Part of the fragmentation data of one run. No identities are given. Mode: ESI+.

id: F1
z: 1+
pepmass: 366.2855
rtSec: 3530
msms:
  56.9170: 18
  58.9580: 42
  123.0260: 7
  158.0660: 8
  197.0410: 10
  225.9821: 51
  226.9261: 9
  244.0260: 100
  261.2460: 7
  349.3340: 9

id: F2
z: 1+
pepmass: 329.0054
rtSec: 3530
msms:
  56.9131: 6
  85.0961: 6
  91.0291: 100
  98.9680: 48
  148.9511: 62
  175.0341: 9
  222.9790: 38
  233.8271: 6
  239.1000: 9
  241.1220: 33

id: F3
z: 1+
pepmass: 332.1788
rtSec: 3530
msms:
  85.9590: 9
  98.9521: 24
  107.0461: 11
  113.0780: 12
  148.9450: 100
  176.9981: 9
  210.0661: 9
  271.7630: 9
  278.9980: 13
  314.1710: 14

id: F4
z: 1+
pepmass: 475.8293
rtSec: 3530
msms:
  149.0441: 45
  167.0320: 45
  221.0860: 69
  225.0690: 82
  239.0500: 100
  295.0840: 76
  299.0781: 74
  313.0790: 14
  355.0171: 11
  369.1060: 82

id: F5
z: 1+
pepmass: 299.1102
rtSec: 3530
msms:
  55.0190: 35
  81.1051: 15
  83.0940: 26
  96.9870: 12
  99.0830: 11
  108.9990: 21
  199.0920: 12
  229.0690: 23
  281.0440: 100
  282.9401: 50

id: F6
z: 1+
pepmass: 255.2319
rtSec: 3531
msms:
  54.9260: 41
  56.9870: 100
  81.0820: 30
  107.8620: 44
  135.9770: 88
  140.9891: 28
  142.1710: 44
  173.1381: 38
  183.0620: 33
  211.1300: 48

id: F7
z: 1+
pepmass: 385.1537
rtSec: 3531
msms:
  91.0720: 23
  149.0540: 34
  167.0361: 30
  223.0250: 39
  225.0251: 45
  227.0630: 100
  239.1730: 35
  240.9420: 36
  246.0070: 20
  299.1170: 20

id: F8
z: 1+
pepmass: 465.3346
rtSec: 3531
msms:
  72.9811: 40
  341.8491: 34
  343.2360: 32
  360.0520: 44
  360.4010: 33
  360.7791: 69
  361.1781: 63
  362.1220: 83
  432.0710: 100
  447.9751: 25

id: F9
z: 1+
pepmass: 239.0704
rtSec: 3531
msms:
  56.9930: 23
  72.9300: 30
  81.0141: 13
  91.0421: 55
  95.0130: 13
  105.0290: 33
  109.0470: 14
  123.0940: 12
  163.0460: 11
  221.0000: 100

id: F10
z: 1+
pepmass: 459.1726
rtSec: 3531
msms:
  149.0640: 75
  167.1190: 81
  167.9980: 56
  222.0900: 49
  225.0800: 100
  225.9680: 76
  239.0500: 83
  240.1210: 63
  298.9450: 42
  300.0440: 72

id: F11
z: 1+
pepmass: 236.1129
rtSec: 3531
msms:
  55.9201: 20
  56.9581: 56
  58.9800: 11
  95.0290: 45
  104.1030: 18
  104.9431: 7
  140.8860: 43
  178.9921: 12
  180.0570: 63
  218.9720: 100

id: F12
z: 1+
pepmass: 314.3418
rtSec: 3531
msms:
  54.9511: 73
  79.0750: 5
  81.0110: 36
  90.9660: 100
  92.0591: 62
  99.0780: 14
  149.0110: 45
  150.0260: 28
  225.1131: 80
  226.1010: 6

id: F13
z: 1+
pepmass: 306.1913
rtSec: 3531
msms:
  56.9020: 6
  73.0970: 10
  84.9911: 8
  99.1000: 100
  100.0321: 4
  162.0030: 5
  178.9790: 5
  218.2230: 7
  260.2830: 3
  288.1510: 4

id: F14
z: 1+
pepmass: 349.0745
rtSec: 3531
msms:
  99.0820: 5
  99.9791: 8
  119.0250: 7
  147.0511: 100
  148.8550: 7
  157.0900: 7
  160.8090: 5
  228.9440: 36
  230.9530: 8
  271.1600: 25

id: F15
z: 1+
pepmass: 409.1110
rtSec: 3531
msms:
  229.0730: 100
  230.0740: 54
  270.7860: 29
  271.1180: 26
  271.8760: 95
  273.8990: 14
  289.8130: 12
  326.3600: 13
  331.3170: 13
  391.9150: 14

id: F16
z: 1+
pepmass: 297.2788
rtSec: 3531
msms:
  54.9280: 33
  57.0021: 27
  72.9901: 18
  81.0390: 16
  91.0490: 19
  225.0760: 34
  226.0580: 16
  227.0840: 100
  281.0450: 18
  283.1081: 16

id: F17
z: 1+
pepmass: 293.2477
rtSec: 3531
msms:
  57.0390: 13
  58.9320: 14
  71.0811: 5
  80.9801: 6
  101.1040: 100
  123.0280: 8
  148.9150: 10
  193.1440: 5
  237.0211: 7
  275.0100: 8

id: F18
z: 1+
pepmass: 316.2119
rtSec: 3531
msms:
  54.9390: 81
  56.9031: 73
  71.0870: 37
  139.0680: 65
  140.1300: 100
  149.1381: 47
  203.0351: 63
  225.9730: 46
  227.1410: 41
  263.2101: 38

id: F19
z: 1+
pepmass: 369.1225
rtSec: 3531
msms:
  73.0360: 77
  91.0490: 61
  101.0631: 48
  110.9871: 74
  129.0500: 99
  147.1400: 33
  284.9510: 40
  286.0200: 100
  355.8551: 37
  356.2490: 40

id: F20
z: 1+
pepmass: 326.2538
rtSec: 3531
msms:
  56.9191: 54
  68.9881: 34
  71.0810: 36
  89.0400: 53
  95.0790: 53
  117.1090: 75
  121.1100: 82
  164.9811: 26
  183.2110: 100
  308.2061: 39

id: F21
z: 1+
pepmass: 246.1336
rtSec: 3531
msms:
  69.0320: 35
  83.0000: 15
  115.0930: 100
  133.9460: 13
  159.8420: 18
  161.9411: 62
  163.9841: 15
  217.9380: 20
  218.2610: 18
  235.8141: 12

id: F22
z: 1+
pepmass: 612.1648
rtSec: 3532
msms:
  221.1821: 14
  223.0501: 14
  238.9570: 20
  241.0441: 14
  285.9530: 13
  299.1350: 17
  300.9590: 17
  355.1020: 72
  355.9150: 30
  356.9830: 100

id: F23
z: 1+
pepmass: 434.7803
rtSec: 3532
msms:
  98.9520: 100
  102.0861: 3
  202.0160: 5
  208.8070: 11
  210.9260: 17
  212.9341: 4
  287.0410: 4
  327.0680: 4
  416.9720: 5
  422.9890: 3

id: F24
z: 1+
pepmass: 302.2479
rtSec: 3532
msms:
  56.9380: 5
  81.0240: 5
  85.0680: 3
  95.0720: 4
  99.0411: 100
  102.0751: 6
  123.0020: 4
  140.9490: 3
  213.1240: 15
  242.0551: 3

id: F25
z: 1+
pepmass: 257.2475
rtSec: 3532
msms:
  55.0470: 27
  56.9931: 31
  57.9670: 100
  83.0501: 46
  84.0631: 26
  109.0450: 53
  157.9041: 36
  211.8030: 25
  229.8250: 46
  240.2510: 28

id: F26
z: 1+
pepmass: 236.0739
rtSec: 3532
msms:
  55.9090: 7
  56.9650: 32
  95.0260: 13
  104.0040: 10
  135.0670: 6
  140.9770: 21
  178.9430: 6
  179.9810: 26
  219.0390: 41
  236.0750: 100

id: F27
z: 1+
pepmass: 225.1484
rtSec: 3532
msms:
  54.9701: 100
  56.9980: 3
  68.9501: 4
  79.0540: 10
  81.0881: 33
  95.1020: 3
  104.9881: 37
  146.9321: 6
  165.0981: 3
  197.1520: 4

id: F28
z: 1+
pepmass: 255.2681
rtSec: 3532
msms:
  54.9891: 40
  56.9551: 100
  68.9331: 68
  71.0891: 36
  81.0630: 34
  83.1180: 37
  85.0600: 39
  98.9621: 52
  114.0211: 35
  236.9420: 40

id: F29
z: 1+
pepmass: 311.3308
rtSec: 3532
msms:
  56.9700: 14
  68.9550: 7
  72.9780: 24
  82.9750: 5
  91.0181: 20
  123.1300: 5
  221.0500: 83
  225.0190: 42
  226.9711: 9
  239.0441: 100

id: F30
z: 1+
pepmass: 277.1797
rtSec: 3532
msms:
  56.9570: 21
  59.9430: 40
  97.0460: 15
  133.0480: 14
  160.1031: 16
  184.1190: 15
  222.1110: 30
  236.1780: 100
  250.0540: 22
  261.0240: 17

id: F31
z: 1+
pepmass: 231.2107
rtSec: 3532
msms:
  56.9470: 56
  68.8971: 100
  81.0671: 89
  95.0690: 69
  109.0970: 53
  121.1480: 94
  148.9710: 84
  157.0181: 75
  171.0030: 57
  185.0950: 61

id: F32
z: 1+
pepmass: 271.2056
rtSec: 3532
msms:
  56.9710: 41
  71.0110: 22
  85.0190: 21
  88.0500: 53
  95.0760: 23
  98.9880: 26
  130.0760: 65
  141.9711: 100
  145.0350: 22
  229.0390: 61

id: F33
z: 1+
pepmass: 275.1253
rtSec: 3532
msms:
  56.9880: 100
  107.1231: 29
  108.9390: 39
  123.0980: 40
  134.9580: 31
  146.9560: 32
  179.1451: 24
  201.1090: 60
  219.0131: 26
  257.1071: 40

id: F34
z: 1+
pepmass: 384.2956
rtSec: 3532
msms:
  56.9730: 35
  58.9200: 100
  83.0930: 19
  97.0510: 13
  117.0641: 33
  125.0130: 13
  222.2651: 14
  338.0580: 19
  341.8950: 13
  367.2010: 16

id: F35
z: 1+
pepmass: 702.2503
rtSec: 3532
msms:
  221.9731: 36
  223.0500: 46
  224.9941: 94
  227.1631: 46
  227.9790: 30
  240.8961: 40
  295.0130: 49
  297.2980: 48
  300.9830: 54
  371.0120: 100

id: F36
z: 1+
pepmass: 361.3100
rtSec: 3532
msms:
  68.9081: 77
  72.9550: 53
  109.0860: 58
  129.0020: 96
  149.0830: 56
  163.9861: 78
  185.0890: 100
  199.0910: 46
  213.1001: 68
  343.1030: 88

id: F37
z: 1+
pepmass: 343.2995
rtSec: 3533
msms:
  56.9041: 15
  73.0001: 16
  91.0350: 56
  92.9500: 19
  99.0071: 19
  104.9990: 47
  163.0670: 100
  202.0240: 31
  220.1440: 62
  325.2090: 14

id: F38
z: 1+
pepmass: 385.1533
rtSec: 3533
msms:
  71.0540: 14
  72.9120: 13
  91.0760: 17
  100.9950: 19
  111.0840: 69
  128.9750: 100
  147.0240: 64
  223.0781: 13
  225.9870: 13
  240.9961: 20

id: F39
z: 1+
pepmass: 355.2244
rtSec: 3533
msms:
  56.9110: 4
  72.9801: 62
  74.9760: 4
  90.9810: 50
  269.0100: 10
  284.9930: 100

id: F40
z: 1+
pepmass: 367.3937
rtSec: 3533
msms:
  56.9500: 44
  58.9430: 58
  71.0490: 10
  84.9610: 15
  97.0140: 12
  120.0100: 15
  226.0790: 39
  244.0540: 100
  283.0961: 14
  349.0430: 15

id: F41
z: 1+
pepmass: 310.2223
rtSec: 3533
msms:
  56.9240: 20
  58.9320: 72
  60.0140: 14
  87.0021: 8
  97.0040: 10
  100.9930: 100
  109.1020: 6
  123.1640: 9
  207.1290: 9
  265.2850: 19

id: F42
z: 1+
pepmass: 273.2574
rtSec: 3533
msms:
  57.0150: 37
  69.0141: 29
  85.0471: 30
  109.1240: 41
  163.1050: 26
  174.9760: 66
  186.9810: 26
  213.1131: 21
  230.9611: 39
  255.1340: 100

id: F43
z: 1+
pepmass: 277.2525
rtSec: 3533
msms:
  56.9780: 26
  132.9960: 15
  157.0110: 33
  158.9980: 19
  161.0800: 15
  177.0770: 14
  179.0580: 14
  183.0690: 16
  221.2420: 12
  235.2491: 100

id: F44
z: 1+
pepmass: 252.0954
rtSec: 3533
msms:
  57.0061: 58
  58.9160: 100
  60.0190: 28
  120.0700: 21
  149.9620: 26
  192.9870: 25
  195.9670: 28
  223.9760: 17
  234.0950: 29
  235.1521: 63

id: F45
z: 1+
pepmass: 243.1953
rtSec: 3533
msms:
  54.9181: 100
  57.0190: 22
  81.0731: 37
  95.0700: 39
  109.0080: 37
  113.0600: 73
  137.1150: 22
  160.8490: 20
  173.0060: 27
  225.1260: 21

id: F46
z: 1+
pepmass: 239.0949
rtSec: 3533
msms:
  44.9731: 27
  56.9791: 36
  73.0131: 100
  74.0270: 39
  89.0150: 41
  90.9830: 37
  92.0291: 40
  108.9291: 28
  164.0011: 33
  221.9821: 91

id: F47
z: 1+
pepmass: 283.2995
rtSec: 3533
msms:
  54.9131: 11
  88.0240: 38
  142.0220: 100

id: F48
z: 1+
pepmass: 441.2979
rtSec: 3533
msms:
  99.0141: 100
  101.0100: 2
  184.1210: 3
  239.2270: 3
  351.7930: 3
  352.2430: 41
  369.0300: 2
  423.0011: 5

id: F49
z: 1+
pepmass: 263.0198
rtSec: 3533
msms:
  95.0701: 46
  108.9711: 62
  118.9181: 45
  123.0120: 100
  145.1050: 43
  160.9931: 55
  163.0840: 81
  217.2150: 44
  218.9500: 70
  245.1680: 42

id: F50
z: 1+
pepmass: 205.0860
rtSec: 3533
msms:
  59.0131: 30
  95.0500: 37
  105.0480: 31
  123.0450: 100
  137.1590: 53
  147.1630: 43
  151.0000: 33
  161.1120: 32
  165.0231: 37
  189.1030: 84

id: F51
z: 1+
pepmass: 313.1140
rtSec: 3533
msms:
  54.8960: 66
  81.0991: 35
  91.0561: 100
  92.0991: 52
  99.0670: 9
  148.9561: 40
  149.9131: 30
  153.0810: 5
  225.1580: 91
  240.1890: 3

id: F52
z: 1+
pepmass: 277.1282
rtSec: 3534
msms:
  57.0151: 19
  132.9660: 18
  157.0470: 25
  159.1390: 30
  175.1021: 13
  177.1380: 19
  220.8670: 9
  221.2330: 11
  235.1711: 100
  259.1151: 9

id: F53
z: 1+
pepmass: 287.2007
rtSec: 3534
msms:
  54.9110: 22
  68.9611: 36
  99.0300: 100
  109.1030: 17
  111.0790: 36
  161.9250: 50
  175.0581: 16
  217.8440: 17
  269.0130: 21
  270.8320: 18

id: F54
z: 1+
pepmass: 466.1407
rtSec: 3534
msms:
  225.0870: 32
  285.3491: 22
  318.2640: 21
  345.0240: 38
  346.7730: 41
  362.9830: 100
  369.3781: 31
  373.8590: 22
  406.1300: 26
  433.1240: 26

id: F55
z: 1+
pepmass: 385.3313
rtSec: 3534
msms:
  91.0610: 25
  99.0451: 17
  149.0030: 15
  167.0341: 16
  221.1021: 37
  224.9750: 100
  227.0150: 17
  239.0320: 43
  295.1580: 17
  298.9840: 32

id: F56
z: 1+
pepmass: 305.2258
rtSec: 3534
msms:
  68.9280: 16
  81.0870: 11
  110.9840: 12
  112.0941: 29
  135.1771: 10
  161.0770: 17
  164.0220: 100
  178.9690: 8
  245.0991: 12
  259.1260: 10

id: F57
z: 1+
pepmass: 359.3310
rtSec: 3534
msms:
  54.9021: 9
  73.0300: 12
  81.0411: 7
  91.0161: 8
  99.0370: 100
  100.0350: 53
  177.1400: 12
  270.0970: 20
  324.9660: 5
  341.3541: 6

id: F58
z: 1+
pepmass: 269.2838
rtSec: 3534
msms:
  55.9660: 10
  56.9830: 30
  68.9970: 8
  71.1040: 18
  72.0880: 9
  88.0080: 7
  99.0871: 100
  100.0261: 35
  122.9720: 8
  158.0150: 19

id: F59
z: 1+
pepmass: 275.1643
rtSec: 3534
msms:
  56.9670: 100
  109.0621: 86
  121.0750: 55
  135.0410: 55
  147.1031: 57
  149.0930: 92
  201.1971: 58
  217.2280: 54
  231.1140: 76
  257.1770: 97

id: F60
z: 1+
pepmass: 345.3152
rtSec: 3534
msms:
  90.9260: 4
  94.9591: 11
  121.0321: 6
  203.9770: 15
  215.1451: 4
  221.9900: 100
  285.2331: 5
  299.1600: 6
  309.3611: 5
  327.1451: 8

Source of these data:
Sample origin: Homo sapiens
Acquired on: Orbitrap Eclipse
Sample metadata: material: plasma (NIST SRM 1950 reference material); method: MS/MS in quadrupole linear ion trap
Title: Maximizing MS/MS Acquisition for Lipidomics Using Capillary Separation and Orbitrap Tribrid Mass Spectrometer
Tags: lipidomics, nanoLC, tribrid instrument
